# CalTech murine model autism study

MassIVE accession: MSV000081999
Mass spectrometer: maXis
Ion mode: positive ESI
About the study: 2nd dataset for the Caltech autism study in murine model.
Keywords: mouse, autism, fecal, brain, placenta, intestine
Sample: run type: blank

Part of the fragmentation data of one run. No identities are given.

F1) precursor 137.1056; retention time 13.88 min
ms2 = [
    (117.979,7),
    (137.106,100)
]

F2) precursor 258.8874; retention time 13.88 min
ms2 = [
    (87.979,5),
    (90.975,100),
    (91.012,4),
    (91.978,8),
    (104.010,8),
    (108.986,6),
    (120.985,6),
    (134.019,6),
    (190.017,18),
    (190.902,9),
    (192.023,12),
    (240.251,5),
    (241.089,9)
]

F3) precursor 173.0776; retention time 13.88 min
ms2 = [
    (90.976,5),
    (130.062,21),
    (131.043,5),
    (133.930,6),
    (135.099,5),
    (154.932,6),
    (173.079,100)
]

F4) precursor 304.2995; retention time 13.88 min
ms2 = [
    (91.053,17),
    (113.057,8),
    (119.959,8),
    (190.031,6),
    (212.237,22),
    (214.978,6),
    (216.900,6),
    (218.920,7),
    (235.124,6),
    (269.954,6),
    (290.096,6),
    (302.087,7),
    (302.308,6),
    (304.296,100)
]

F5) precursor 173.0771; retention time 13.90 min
ms2 = [
    (114.092,7),
    (130.058,8),
    (131.080,9),
    (143.972,7),
    (147.083,9),
    (173.077,100)
]

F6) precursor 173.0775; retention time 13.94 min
ms2 = [
    (118.962,4),
    (130.068,8),
    (173.077,100)
]

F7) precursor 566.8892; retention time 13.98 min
ms2 = [
    (135.003,8),
    (158.964,22),
    (171.802,13),
    (226.950,100),
    (294.942,8),
    (298.858,13),
    (310.313,8),
    (327.885,7),
    (352.789,8),
    (362.928,41),
    (430.913,15),
    (438.966,7),
    (455.683,8),
    (498.882,10)
]

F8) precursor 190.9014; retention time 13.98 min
ms2 = [
    (80.948,29),
    (87.978,100),
    (95.061,30),
    (104.012,90),
    (107.060,53),
    (132.062,33),
    (133.070,33),
    (133.967,21),
    (149.107,21),
    (150.066,29),
    (150.933,25),
    (151.101,28),
    (175.121,27),
    (190.903,91)
]

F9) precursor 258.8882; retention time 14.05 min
ms2 = [
    (90.975,100),
    (104.006,9),
    (173.095,9),
    (190.012,18),
    (190.904,17),
    (191.144,9),
    (197.063,11),
    (199.117,9),
    (202.101,9),
    (211.102,14),
    (212.100,27),
    (218.145,11),
    (257.141,21),
    (257.179,18)
]

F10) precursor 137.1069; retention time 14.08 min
ms2 = [
    (96.081,7),
    (120.053,3),
    (123.069,7),
    (137.105,100)
]

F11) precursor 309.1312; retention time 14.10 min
ms2 = [
    (90.976,13),
    (101.069,19),
    (107.966,12),
    (151.146,8),
    (158.952,14),
    (172.915,10),
    (175.027,8),
    (184.890,6),
    (239.912,6),
    (243.846,7),
    (262.892,9),
    (266.281,8),
    (288.102,13),
    (309.130,100)
]

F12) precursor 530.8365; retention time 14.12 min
ms2 = [
    (90.976,28),
    (135.005,6),
    (135.116,6),
    (158.962,20),
    (226.949,100),
    (256.908,6),
    (294.945,10),
    (297.960,5),
    (352.833,6),
    (362.922,16),
    (394.749,5),
    (424.807,6),
    (501.950,6),
    (508.996,12)
]

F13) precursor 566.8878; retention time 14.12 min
ms2 = [
    (134.999,13),
    (158.960,45),
    (162.999,13),
    (226.951,100),
    (230.976,17),
    (233.013,15),
    (294.935,43),
    (344.992,20),
    (362.918,81),
    (430.910,88),
    (431.010,24),
    (471.093,13),
    (498.899,24),
    (564.423,15)
]

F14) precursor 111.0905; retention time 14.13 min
ms2 = [
    (97.009,51),
    (106.015,10),
    (109.017,11),
    (111.092,100)
]

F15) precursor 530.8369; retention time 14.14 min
ms2 = [
    (80.948,7),
    (90.976,33),
    (150.993,8),
    (158.965,37),
    (162.998,16),
    (192.898,7),
    (206.966,8),
    (226.949,100),
    (227.948,13),
    (235.924,9),
    (256.964,8),
    (315.967,8),
    (343.020,8),
    (362.930,8)
]

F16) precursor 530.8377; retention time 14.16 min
ms2 = [
    (90.975,53),
    (101.066,20),
    (120.988,9),
    (158.964,15),
    (162.990,9),
    (199.006,10),
    (200.950,10),
    (201.958,11),
    (226.949,100),
    (294.934,15),
    (300.889,9),
    (362.924,19),
    (364.852,9),
    (364.975,9)
]

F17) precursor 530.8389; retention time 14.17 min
ms2 = [
    (90.976,50),
    (120.989,10),
    (158.963,64),
    (163.004,8),
    (168.036,10),
    (218.908,9),
    (226.899,6),
    (226.948,100),
    (362.932,22),
    (405.124,10),
    (439.882,6),
    (440.048,7),
    (462.867,7),
    (463.159,7)
]

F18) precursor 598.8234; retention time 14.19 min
ms2 = [
    (90.978,17),
    (132.990,12),
    (158.960,21),
    (168.035,17),
    (177.996,11),
    (226.949,100),
    (325.029,9),
    (343.923,12),
    (362.928,51),
    (430.918,32),
    (448.864,10),
    (460.868,14),
    (552.526,10),
    (595.314,15)
]

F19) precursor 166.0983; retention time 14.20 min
ms2 = [
    (123.093,6),
    (124.086,47),
    (125.072,12),
    (126.096,12),
    (136.100,6),
    (138.105,5),
    (148.092,13),
    (151.016,9),
    (166.101,100)
]

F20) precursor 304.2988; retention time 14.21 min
ms2 = [
    (87.976,13),
    (91.059,12),
    (101.061,10),
    (104.009,9),
    (147.018,20),
    (159.090,12),
    (170.029,14),
    (212.237,100),
    (235.902,14),
    (259.014,7),
    (261.907,15)
]

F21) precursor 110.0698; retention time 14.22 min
ms2 = [
    (82.936,11),
    (96.932,12),
    (97.007,18),
    (97.022,11),
    (106.015,16),
    (106.108,13),
    (110.071,100)
]

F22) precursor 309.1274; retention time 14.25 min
ms2 = [
    (107.966,15),
    (173.009,10),
    (174.055,11),
    (174.934,11),
    (226.950,12),
    (240.896,6),
    (268.296,7),
    (274.091,8),
    (284.975,14),
    (288.108,15),
    (290.184,12),
    (307.076,11),
    (307.303,7),
    (309.126,100)
]

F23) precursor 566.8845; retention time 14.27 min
ms2 = [
    (158.961,70),
    (212.947,22),
    (226.951,93),
    (263.924,17),
    (282.276,53),
    (286.088,20),
    (294.934,42),
    (299.304,32),
    (300.298,23),
    (310.311,100),
    (362.927,51),
    (430.912,85),
    (564.547,20),
    (564.582,18)
]

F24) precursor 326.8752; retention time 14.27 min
ms2 = [
    (90.953,6),
    (90.975,90),
    (107.970,9),
    (158.962,100),
    (190.900,12),
    (199.151,11),
    (233.895,8),
    (234.881,5),
    (243.907,6),
    (260.982,9),
    (279.906,11),
    (284.907,6),
    (285.920,6),
    (302.925,9)
]

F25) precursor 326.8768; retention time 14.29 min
ms2 = [
    (90.976,100),
    (158.964,82),
    (171.991,7),
    (190.962,6),
    (216.918,8),
    (217.921,6),
    (233.899,7),
    (238.875,6),
    (258.918,7),
    (260.999,9),
    (261.894,8),
    (262.888,7),
    (283.905,8),
    (310.306,7)
]

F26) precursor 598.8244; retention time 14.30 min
ms2 = [
    (158.961,44),
    (225.107,12),
    (226.951,100),
    (294.943,22),
    (325.990,14),
    (362.921,40),
    (397.206,12),
    (406.418,19),
    (430.917,29),
    (518.975,12),
    (529.247,12),
    (531.071,18),
    (596.618,17),
    (597.314,23)
]

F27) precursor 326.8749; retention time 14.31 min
ms2 = [
    (90.952,8),
    (90.976,100),
    (96.041,9),
    (158.962,72),
    (190.905,12),
    (262.900,13),
    (263.888,10),
    (264.891,9),
    (280.910,12),
    (281.908,10),
    (284.143,9),
    (285.908,13),
    (325.210,10),
    (325.237,10)
]

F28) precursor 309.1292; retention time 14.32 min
ms2 = [
    (90.971,9),
    (99.041,10),
    (126.965,13),
    (158.966,9),
    (159.090,10),
    (162.994,22),
    (172.037,9),
    (172.980,12),
    (174.004,13),
    (175.034,19),
    (179.028,13),
    (262.101,9),
    (270.277,11),
    (309.130,100)
]

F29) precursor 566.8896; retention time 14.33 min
ms2 = [
    (90.977,14),
    (226.952,62),
    (281.292,17),
    (282.279,77),
    (283.280,20),
    (299.305,10),
    (300.314,9),
    (309.330,15),
    (310.309,100),
    (311.314,42),
    (327.333,37),
    (328.346,12),
    (362.923,14),
    (430.906,12)
]

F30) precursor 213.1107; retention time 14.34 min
ms2 = [
    (130.087,10),
    (143.057,5),
    (171.026,4),
    (213.111,100)
]

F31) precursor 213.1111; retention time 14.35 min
ms2 = [
    (94.063,4),
    (130.053,4),
    (131.089,4),
    (135.828,6),
    (172.071,7),
    (173.089,8),
    (179.098,6),
    (196.139,4),
    (198.090,3),
    (199.112,7),
    (213.112,100)
]

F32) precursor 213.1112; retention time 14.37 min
ms2 = [
    (126.059,5),
    (130.083,10),
    (131.088,9),
    (182.053,5),
    (196.033,7),
    (196.087,8),
    (213.110,100)
]

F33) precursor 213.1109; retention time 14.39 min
ms2 = [
    (123.084,4),
    (123.869,3),
    (130.086,14),
    (132.069,4),
    (137.067,4),
    (157.104,4),
    (174.097,3),
    (184.089,5),
    (190.926,4),
    (190.986,5),
    (213.114,100)
]

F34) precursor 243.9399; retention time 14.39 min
ms2 = [
    (107.971,21),
    (108.953,12),
    (124.087,10),
    (161.105,12),
    (161.969,12),
    (163.956,12),
    (175.957,17),
    (179.980,13),
    (217.131,14),
    (220.854,11),
    (222.982,14),
    (230.900,12),
    (242.210,12),
    (242.279,100)
]

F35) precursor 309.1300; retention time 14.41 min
ms2 = [
    (158.964,9),
    (162.992,19),
    (172.910,15),
    (175.000,12),
    (196.013,9),
    (226.949,10),
    (227.018,9),
    (235.132,11),
    (242.063,8),
    (253.134,8),
    (254.156,10),
    (261.889,11),
    (267.060,16),
    (309.130,100)
]

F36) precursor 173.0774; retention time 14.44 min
ms2 = [
    (80.945,3),
    (130.063,8),
    (173.078,100)
]

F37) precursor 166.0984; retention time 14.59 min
ms2 = [
    (80.948,9),
    (83.060,17),
    (109.073,6),
    (121.077,7),
    (123.087,6),
    (124.087,74),
    (125.084,33),
    (126.075,5),
    (126.091,11),
    (147.953,3),
    (148.066,12),
    (151.010,8),
    (166.100,100)
]

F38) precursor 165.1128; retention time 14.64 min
ms2 = [
    (83.056,11),
    (105.071,7),
    (106.903,12),
    (107.061,6),
    (123.080,6),
    (124.086,46),
    (126.080,10),
    (147.087,3),
    (148.084,19),
    (149.077,11),
    (165.111,100)
]

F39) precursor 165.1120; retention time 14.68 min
ms2 = [
    (83.053,10),
    (123.094,8),
    (124.069,8),
    (124.090,50),
    (148.083,32),
    (149.069,8),
    (150.162,5),
    (165.111,100)
]

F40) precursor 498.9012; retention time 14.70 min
ms2 = [
    (90.978,8),
    (109.097,6),
    (158.963,11),
    (226.949,100),
    (227.113,5),
    (246.925,6),
    (252.876,9),
    (259.906,6),
    (362.882,6),
    (362.927,42),
    (429.848,5),
    (465.068,6),
    (467.444,6),
    (483.788,5)
]

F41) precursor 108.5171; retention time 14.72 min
ms2 = [
    (85.950,28),
    (88.005,25),
    (97.947,15),
    (97.983,19),
    (98.010,100),
    (98.950,13),
    (99.016,22),
    (101.906,11),
    (106.011,38)
]

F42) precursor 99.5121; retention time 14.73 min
ms2 = [
    (79.000,3),
    (79.996,5),
    (83.995,3),
    (87.004,3),
    (88.004,93),
    (89.002,9),
    (90.945,4),
    (94.117,5),
    (96.970,5),
    (97.009,100),
    (98.007,24)
]

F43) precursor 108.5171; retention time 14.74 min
ms2 = [
    (86.007,25),
    (88.005,18),
    (97.012,13),
    (97.052,22),
    (97.949,16),
    (98.012,100),
    (104.998,19)
]

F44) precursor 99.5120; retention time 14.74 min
ms2 = [
    (77.999,5),
    (79.000,5),
    (87.003,5),
    (88.004,62),
    (89.002,3),
    (97.009,100),
    (98.007,17)
]

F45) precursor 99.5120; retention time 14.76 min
ms2 = [
    (78.998,16),
    (87.004,11),
    (87.025,3),
    (88.004,51),
    (88.993,3),
    (92.950,5),
    (96.007,5),
    (97.009,100),
    (97.117,3),
    (98.007,23)
]

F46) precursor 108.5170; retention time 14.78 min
ms2 = [
    (84.907,4),
    (86.006,9),
    (86.031,5),
    (86.999,5),
    (88.004,23),
    (96.014,10),
    (97.011,10),
    (97.950,3),
    (98.012,100),
    (98.949,4),
    (100.013,7),
    (106.013,10)
]

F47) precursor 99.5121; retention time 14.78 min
ms2 = [
    (78.998,9),
    (87.005,4),
    (88.004,53),
    (89.001,6),
    (97.009,100),
    (98.007,14)
]

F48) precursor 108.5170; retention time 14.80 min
ms2 = [
    (78.014,6),
    (79.937,4),
    (86.007,31),
    (87.003,46),
    (88.005,7),
    (90.902,4),
    (95.010,27),
    (96.009,19),
    (96.935,4),
    (97.007,7),
    (97.863,5),
    (98.013,100),
    (104.998,4),
    (105.015,10)
]

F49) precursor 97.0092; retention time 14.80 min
ms2 = [
    (76.998,16),
    (78.002,21),
    (85.011,23),
    (86.011,17),
    (87.003,100),
    (88.001,17),
    (92.947,20),
    (93.006,15),
    (95.013,15),
    (97.010,66)
]

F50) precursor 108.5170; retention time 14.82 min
ms2 = [
    (77.001,14),
    (78.001,8),
    (78.013,4),
    (86.006,32),
    (87.004,100),
    (89.008,7),
    (95.012,10),
    (96.009,52),
    (97.009,5),
    (98.013,57),
    (99.014,7),
    (107.017,6)
]

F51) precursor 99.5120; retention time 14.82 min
ms2 = [
    (77.999,9),
    (79.000,7),
    (87.004,58),
    (88.004,54),
    (89.004,5),
    (90.947,8),
    (92.949,3),
    (96.009,38),
    (97.009,100),
    (98.007,12)
]

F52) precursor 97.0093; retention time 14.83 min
ms2 = [
    (76.002,8),
    (77.006,9),
    (86.007,24),
    (87.004,100),
    (90.947,6),
    (90.999,6),
    (95.014,23),
    (97.009,17)
]

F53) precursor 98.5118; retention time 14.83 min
ms2 = [
    (77.998,12),
    (86.006,8),
    (87.004,100),
    (88.004,5),
    (96.009,85),
    (97.011,15)
]

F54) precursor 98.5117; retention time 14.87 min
ms2 = [
    (77.999,9),
    (86.007,3),
    (87.004,100),
    (90.947,4),
    (95.011,4),
    (96.009,72),
    (97.009,3)
]

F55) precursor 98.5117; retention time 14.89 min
ms2 = [
    (77.998,8),
    (86.006,7),
    (87.004,100),
    (90.947,6),
    (96.009,86),
    (97.010,5)
]

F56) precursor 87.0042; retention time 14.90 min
ms2 = [
    (86.008,51),
    (87.004,100)
]

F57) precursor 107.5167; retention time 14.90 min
ms2 = [
    (79.020,43),
    (86.005,100),
    (88.026,20),
    (88.955,12),
    (91.958,11),
    (93.008,15),
    (95.005,21),
    (96.006,22),
    (97.952,28),
    (97.986,29),
    (98.943,24),
    (100.088,13),
    (102.094,8)
]

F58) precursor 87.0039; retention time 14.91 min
ms2 = [
    (77.999,13),
    (87.004,100)
]

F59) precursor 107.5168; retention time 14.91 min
ms2 = [
    (77.001,46),
    (78.001,29),
    (79.020,45),
    (86.006,100),
    (87.005,53),
    (88.952,37),
    (93.014,29),
    (95.012,89),
    (96.010,31),
    (97.939,54),
    (97.987,69),
    (99.124,32),
    (100.943,24),
    (105.997,22)
]

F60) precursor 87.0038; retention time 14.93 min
ms2 = [
    (85.397,7),
    (87.004,100)
]

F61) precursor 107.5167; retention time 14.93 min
ms2 = [
    (79.022,35),
    (86.006,100),
    (87.008,11),
    (88.955,16),
    (95.010,55),
    (97.955,26),
    (98.011,9),
    (98.987,7),
    (100.940,6),
    (104.018,14),
    (105.917,7),
    (105.940,7)
]

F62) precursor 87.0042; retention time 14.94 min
ms2 = [
    (74.936,2),
    (77.001,2),
    (77.999,12),
    (81.940,2),
    (82.981,1),
    (84.959,13),
    (87.004,100)
]

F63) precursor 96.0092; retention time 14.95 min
ms2 = [
    (77.999,7),
    (86.007,33),
    (87.004,100),
    (90.948,15),
    (96.009,50)
]

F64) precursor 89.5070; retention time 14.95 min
ms2 = [
    (77.999,9),
    (86.008,4),
    (87.004,100),
    (88.005,6)
]

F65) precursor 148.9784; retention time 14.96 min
ms2 = [
    (88.950,16),
    (89.942,16),
    (97.968,33),
    (108.961,34),
    (113.964,34),
    (114.967,20),
    (123.962,25),
    (123.993,17),
    (126.970,100),
    (128.948,19),
    (131.974,53),
    (140.951,76),
    (141.955,17),
    (144.982,51)
]

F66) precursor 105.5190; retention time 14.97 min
ms2 = [
    (75.944,44),
    (79.023,41),
    (81.014,100),
    (83.941,37),
    (87.007,44),
    (89.942,40),
    (90.020,45),
    (90.936,33),
    (94.014,34),
    (95.052,60),
    (98.008,41),
    (99.946,38),
    (103.019,37),
    (104.012,40)
]

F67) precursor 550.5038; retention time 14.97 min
ms2 = [
    (115.958,14),
    (133.970,10),
    (453.954,6),
    (517.986,7),
    (525.996,9),
    (526.993,100),
    (527.493,22),
    (527.992,7),
    (529.498,6),
    (537.507,15),
    (538.501,99),
    (539.495,14),
    (540.488,7),
    (545.953,6)
]

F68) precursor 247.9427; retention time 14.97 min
ms2 = [
    (164.913,16),
    (190.870,35),
    (200.898,14),
    (202.868,15),
    (206.951,17),
    (208.880,95),
    (210.922,17),
    (215.902,24),
    (224.928,34),
    (225.920,14),
    (226.892,100),
    (230.890,19),
    (236.880,24),
    (246.234,14)
]

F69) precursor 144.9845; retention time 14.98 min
ms2 = [
    (84.961,100),
    (97.968,40),
    (98.970,25),
    (99.967,16),
    (100.942,19),
    (114.963,26),
    (115.965,36),
    (116.972,63),
    (117.962,23),
    (117.979,32),
    (121.966,92),
    (122.970,19),
    (131.969,17),
    (142.971,18)
]

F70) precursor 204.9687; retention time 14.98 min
ms2 = [
    (84.960,100),
    (98.952,14),
    (113.961,28),
    (115.977,20),
    (128.946,14),
    (131.974,18),
    (133.991,12),
    (158.985,71),
    (159.967,32),
    (162.969,18),
    (163.938,26),
    (177.979,13),
    (181.958,15),
    (186.950,18)
]

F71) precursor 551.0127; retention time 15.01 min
ms2 = [
    (115.959,18),
    (133.970,17),
    (151.979,7),
    (517.994,10),
    (526.505,13),
    (526.991,89),
    (527.489,27),
    (527.999,13),
    (528.481,6),
    (529.499,8),
    (538.500,100),
    (538.997,22),
    (539.498,23),
    (540.003,7)
]

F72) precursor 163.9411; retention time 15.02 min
ms2 = [
    (84.959,100),
    (97.970,11),
    (102.969,18),
    (113.963,11),
    (114.970,7),
    (121.969,8),
    (124.088,7),
    (125.068,7),
    (131.976,16),
    (133.955,8),
    (140.027,7),
    (140.982,7),
    (143.996,19),
    (155.979,12)
]

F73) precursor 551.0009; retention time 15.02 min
ms2 = [
    (115.959,17),
    (133.971,7),
    (482.748,7),
    (509.519,8),
    (525.995,8),
    (526.992,100),
    (527.497,19),
    (527.995,18),
    (536.995,9),
    (538.501,70),
    (538.998,28),
    (539.501,29),
    (540.002,7),
    (540.495,12)
]
